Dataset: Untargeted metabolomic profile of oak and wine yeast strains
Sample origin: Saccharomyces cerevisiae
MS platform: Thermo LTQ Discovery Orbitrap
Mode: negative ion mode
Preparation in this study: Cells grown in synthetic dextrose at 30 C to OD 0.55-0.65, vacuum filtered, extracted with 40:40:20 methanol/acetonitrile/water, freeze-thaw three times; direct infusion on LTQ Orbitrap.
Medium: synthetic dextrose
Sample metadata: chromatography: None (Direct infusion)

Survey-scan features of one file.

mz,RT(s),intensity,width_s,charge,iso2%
163.947,35,8.3e4,3,-,-
656.055,35,5.4e5,2,-,-
656.114,35,2.4e5,5,-,-
163.996,35,1.0e5,3,-,-
72.908,35,7.3e4,5,-,-
72.889,35,6.2e4,7,-,-
164.030,35,6.0e4,5,-,-
656.379,35,4.7e4,3,-,-
72.923,35,3.1e4,5,-,-
655.862,36,4.7e5,3,-,-
655.973,36,1.8e5,5,-,-
78.959,36,3.7e4,9,-,-
97.030,36,3.1e4,6,-,-
655.744,36,4.5e5,2,-,-
655.916,36,2.3e5,3,-,-
163.923,36,1.2e5,8,-,-
395.247,36,3.4e4,4,-,-
263.149,36,3.1e4,3,-,-
357.029,36,2.8e4,4,-,-
326.593,37,9.0e4,9,-,-
163.916,37,6.7e4,10,-,-
72.901,37,4.9e4,21,-,-
72.811,37,4.6e4,5,-,-
99.043,37,3.1e4,5,-,-
419.521,37,3.0e4,2,-,-
321.193,37,2.8e4,6,-,-
655.762,37,3.3e5,4,-,-
163.931,37,9.2e4,4,-,-
163.938,37,8.9e4,9,-,-
655.197,37,7.5e4,4,-,-
163.883,37,6.3e4,3,-,-
326.622,37,3.0e4,4,-,-
679.549,38,5.6e4,7,-,-
72.820,38,4.2e4,7,-,-
655.572,38,3.6e5,6,-,-
326.562,38,2.1e5,1,-,-
655.419,38,1.8e5,9,-,-
163.878,38,9.4e4,2,-,-
72.806,38,4.8e4,2,-,-
87.317,38,2.8e4,5,-,-
